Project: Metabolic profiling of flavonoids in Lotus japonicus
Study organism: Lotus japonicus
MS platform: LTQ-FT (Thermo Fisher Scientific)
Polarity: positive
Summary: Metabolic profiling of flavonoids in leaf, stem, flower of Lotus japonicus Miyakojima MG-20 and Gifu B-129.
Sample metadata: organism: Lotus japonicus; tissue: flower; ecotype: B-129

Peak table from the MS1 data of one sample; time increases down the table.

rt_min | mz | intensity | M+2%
42.64 | 1123.6469 | 6.2e5 | -
42.64 | 1253.6154 | 3.0e5 | 26
42.70 | 1123.6478 | 7.0e5 | -
42.74 | 441.2460 | 1.3e5 | -
42.78 | 609.2619 | 1.9e5 | -
42.92 | 609.2649 | 1.5e5 | -
43.06 | 609.2727 | 1.8e5 | -
43.12 | 1123.6470 | 6.3e5 | -
43.24 | 1123.6391 | 5.5e5 | -
43.35 | 271.1877 | 2.3e5 | -
43.37 | 1123.6361 | 8.1e5 | -
43.39 | 235.1835 | 1.9e5 | -
43.43 | 609.2806 | 2.8e5 | -
43.48 | 1101.4088 | 1.3e5 | -
43.57 | 1123.5809 | 4.4e5 | -
43.61 | 235.1814 | 2.0e5 | -
43.65 | 235.1819 | 1.8e5 | -
43.65 | 609.2649 | 1.3e5 | -
43.67 | 1123.5892 | 7.2e5 | -
43.71 | 271.1881 | 1.6e5 | -
43.73 | 235.1772 | 2.2e5 | -
43.81 | 609.2687 | 2.0e5 | -
43.97 | 609.2681 | 2.5e5 | -
43.98 | 1123.6496 | 7.6e5 | -
44.12 | 609.2715 | 1.8e5 | -
44.14 | 1123.6408 | 7.4e5 | -
44.29 | 1123.6336 | 7.2e5 | -
44.33 | 1123.7286 | 6.2e5 | -
44.37 | 1123.6453 | 4.6e5 | -
44.41 | 433.1128 | 4.6e5 | -
44.42 | 224.1846 | 1.3e5 | -
44.43 | 1123.6468 | 6.6e5 | -
44.47 | 271.1867 | 2.3e5 | -
44.51 | 1123.6429 | 4.3e5 | -
44.51 | 1262.0862 | 2.9e5 | -
44.55 | 1261.5843 | 1.0e6 | 28
44.55 | 631.2957 | 6.3e5 | -
44.56 | 609.2640 | 1.6e5 | -
44.57 | 1123.6320 | 3.4e5 | -
44.60 | 953.4738 | 1.6e5 | 19
